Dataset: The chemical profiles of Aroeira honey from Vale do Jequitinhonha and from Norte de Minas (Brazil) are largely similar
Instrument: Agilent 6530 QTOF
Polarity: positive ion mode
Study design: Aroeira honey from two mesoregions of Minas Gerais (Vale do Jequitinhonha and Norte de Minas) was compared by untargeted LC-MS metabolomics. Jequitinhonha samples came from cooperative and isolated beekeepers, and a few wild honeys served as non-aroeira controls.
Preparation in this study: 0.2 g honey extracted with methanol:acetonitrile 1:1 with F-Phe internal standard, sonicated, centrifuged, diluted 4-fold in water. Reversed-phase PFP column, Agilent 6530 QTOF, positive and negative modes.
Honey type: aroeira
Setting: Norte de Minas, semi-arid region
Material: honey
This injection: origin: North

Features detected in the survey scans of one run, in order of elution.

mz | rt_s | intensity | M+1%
140.957 | 375 | 1.6e3 | -
244.097 | 375 | 1.3e3 | -
136.078 | 375 | 1.0e3 | -
264.123 | 375 | 3.6e3 | 26
244.942 | 375 | 2.0e3 | -
282.133 | 375 | 1.0e3 | -
328.197 | 376 | 1.1e3 | -
143.073 | 376 | 2.1e3 | -
159.067 | 376 | 1.2e3 | -
136.075 | 377 | 1.4e3 | -
232.096 | 377 | 1.3e3 | -
115.054 | 377 | 1.2e3 | -
126.969 | 377 | 1.2e3 | -
149.060 | 377 | 2.0e3 | -
131.072 | 377 | 1.5e3 | -
153.039 | 377 | 1.2e3 | -
134.941 | 377 | 1.2e3 | -
142.066 | 377 | 1.1e3 | -
105.069 | 377 | 1.1e3 | -
122.097 | 378 | 3.2e3 | -
121.029 | 378 | 2.9e3 | -
315.156 | 378 | 1.6e3 | 27
323.124 | 378 | 1.4e3 | -
245.077 | 378 | 1.3e3 | -
167.032 | 378 | 1.3e3 | -
109.943 | 378 | 1.1e3 | -
429.240 | 378 | 1.0e3 | -
110.069 | 378 | 1.0e3 | -
472.157 | 381 | 1.7e3 | -
141.001 | 381 | 1.1e3 | -
196.130 | 382 | 3.9e3 | -
369.273 | 382 | 2.4e3 | 34
244.943 | 382 | 1.7e3 | -
152.980 | 382 | 1.2e3 | -
120.954 | 384 | 1.5e3 | -
216.980 | 384 | 1.2e3 | -
329.172 | 384 | 1.0e3 | -
114.127 | 386 | 1.9e3 | -
109.945 | 386 | 1.2e3 | -
160.133 | 386 | 1.2e3 | -
135.045 | 386 | 1.1e3 | -
244.940 | 387 | 1.7e3 | -
414.271 | 387 | 1.3e3 | -
265.027 | 388 | 1.0e3 | -
353.304 | 388 | 1.0e3 | -
194.118 | 388 | 1.8e3 | -
122.969 | 388 | 1.3e3 | -
136.078 | 388 | 1.0e3 | -
232.098 | 389 | 1.1e3 | -
381.145 | 389 | 1.4e3 | -
386.087 | 389 | 1.1e3 | -
179.089 | 390 | 1.6e3 | -
119.050 | 390 | 1.3e3 | -
126.968 | 390 | 1.1e3 | -
294.125 | 390 | 1.1e3 | -
412.219 | 390 | 3.0e3 | -
652.244 | 390 | 1.2e3 | 46
402.064 | 391 | 1.9e3 | -
218.080 | 391 | 1.7e3 | -
152.982 | 391 | 1.5e3 | -
331.148 | 391 | 1.3e3 | -
244.098 | 391 | 1.2e3 | -
137.966 | 391 | 1.2e3 | -
424.045 | 391 | 1.1e3 | -
352.129 | 391 | 2.2e3 | -
178.124 | 391 | 2.0e3 | -
217.103 | 391 | 1.4e3 | -
150.091 | 391 | 1.3e3 | -
208.098 | 392 | 3.1e3 | -
202.144 | 392 | 1.6e3 | -
404.059 | 392 | 1.0e3 | -
162.091 | 392 | 3.2e3 | -
412.094 | 392 | 1.5e3 | -
146.119 | 392 | 1.4e3 | -
243.940 | 392 | 1.0e3 | -
127.039 | 393 | 2.4e3 | -
464.064 | 393 | 1.5e3 | -
166.959 | 393 | 1.1e3 | -
228.100 | 393 | 1.0e3 | -
246.113 | 393 | 3.9e3 | 23
699.231 | 393 | 1.7e3 | -
418.038 | 393 | 1.5e3 | -
546.150 | 393 | 1.2e3 | -
250.106 | 393 | 1.1e3 | -
276.055 | 394 | 2.1e3 | -
109.029 | 394 | 2.1e3 | -
418.034 | 394 | 1.9e3 | 29
709.190 | 394 | 1.5e3 | 49
280.120 | 394 | 1.5e3 | -
731.167 | 394 | 1.5e3 | -
274.109 | 394 | 1.4e3 | -
464.060 | 394 | 1.3e3 | -
144.081 | 394 | 1.5e3 | -
298.129 | 394 | 1.5e3 | -
268.119 | 394 | 1.4e3 | -
222.113 | 394 | 1.3e3 | -
313.137 | 395 | 3.5e3 | -
196.131 | 395 | 1.8e3 | -
143.058 | 395 | 1.6e3 | -
293.175 | 395 | 1.3e3 | -
715.199 | 395 | 1.3e3 | 44
501.159 | 395 | 2.9e3 | 26
405.174 | 395 | 2.7e3 | -
677.242 | 395 | 1.0e3 | -
693.218 | 396 | 3.5e3 | -
255.983 | 396 | 3.0e3 | -
250.040 | 396 | 2.0e3 | -
204.100 | 396 | 1.1e3 | -
752.145 | 396 | 1.0e3 | -
470.166 | 396 | 1.0e3 | -
529.153 | 396 | 4.5e3 | -
302.011 | 396 | 3.0e3 | -
539.161 | 396 | 1.8e3 | -
553.147 | 396 | 1.6e3 | -
547.141 | 396 | 1.6e3 | -
117.058 | 396 | 1.6e3 | -
572.140 | 396 | 1.3e3 | -
381.053 | 396 | 1.0e3 | -
331.104 | 396 | 1.0e3 | -
517.181 | 396 | 1.0e3 | -
520.204 | 397 | 4.8e3 | 33
148.076 | 397 | 4.1e3 | -
332.112 | 397 | 3.1e3 | 31
353.134 | 397 | 2.8e3 | 29
391.095 | 397 | 2.6e3 | -
528.145 | 397 | 2.1e3 | -
542.185 | 397 | 1.7e3 | -
701.213 | 397 | 1.6e3 | 46
257.981 | 397 | 1.5e3 | -
549.168 | 397 | 1.5e3 | -
101.040 | 397 | 1.3e3 | -
554.149 | 397 | 1.3e3 | -
499.162 | 397 | 1.2e3 | -
550.163 | 397 | 1.2e3 | -
569.121 | 397 | 1.2e3 | -
230.079 | 397 | 1.2e3 | -
734.191 | 397 | 1.2e3 | 54
544.111 | 397 | 1.1e3 | -
321.096 | 397 | 1.1e3 | -
234.061 | 397 | 1.0e3 | -
730.166 | 397 | 1.0e3 | -
339.106 | 397 | 3.4e3 | -
518.213 | 397 | 2.7e3 | 53
387.163 | 397 | 2.2e3 | 35
385.087 | 397 | 2.1e3 | -
382.058 | 397 | 1.6e3 | -
556.170 | 397 | 1.6e3 | -
392.095 | 397 | 1.4e3 | -
421.061 | 397 | 1.4e3 | -
499.167 | 397 | 1.2e3 | -
694.221 | 397 | 1.2e3 | -
264.055 | 398 | 1.6e3 | -
368.096 | 398 | 1.4e3 | -
314.100 | 398 | 1.3e3 | -
243.122 | 398 | 1.3e3 | -
317.984 | 398 | 1.2e3 | -
108.078 | 398 | 1.2e3 | -
546.143 | 398 | 1.1e3 | -
365.107 | 399 | 3.4e3 | -
279.159 | 399 | 2.2e3 | -
167.035 | 399 | 1.5e3 | -
299.113 | 399 | 1.3e3 | -
156.078 | 399 | 1.1e3 | -
110.073 | 399 | 1.7e3 | -
256.100 | 399 | 1.2e3 | -
333.109 | 399 | 1.0e3 | -
419.316 | 400 | 1.1e3 | -
321.141 | 401 | 2.0e3 | -
273.094 | 401 | 1.1e3 | -
302.145 | 401 | 3.5e3 | 30
302.194 | 402 | 1.2e3 | -
102.130 | 402 | 1.4e3 | -
152.902 | 402 | 1.1e3 | -
297.242 | 402 | 1.0e3 | -
546.154 | 402 | 1.0e3 | -
232.156 | 403 | 1.4e3 | -
258.067 | 403 | 1.2e3 | -
202.107 | 404 | 2.8e3 | -
184.097 | 404 | 2.0e3 | -
126.949 | 404 | 1.1e3 | -
156.140 | 405 | 1.8e3 | -
162.131 | 405 | 1.5e3 | -
174.991 | 405 | 1.0e3 | -
140.957 | 405 | 1.1e3 | -
315.162 | 405 | 1.0e3 | -
297.240 | 406 | 1.3e3 | -
240.943 | 406 | 2.7e3 | -
283.121 | 407 | 3.8e3 | 21
231.083 | 407 | 1.0e3 | -
446.203 | 407 | 3.1e3 | 26
176.072 | 408 | 1.2e3 | -
244.943 | 409 | 2.0e3 | -
409.163 | 409 | 1.1e3 | -
137.963 | 409 | 1.1e3 | -
230.130 | 410 | 2.1e3 | -
274.119 | 410 | 1.8e3 | -
256.108 | 410 | 1.5e3 | -
162.130 | 410 | 1.1e3 | -
230.175 | 410 | 1.0e3 | -
225.109 | 410 | 1.0e3 | -
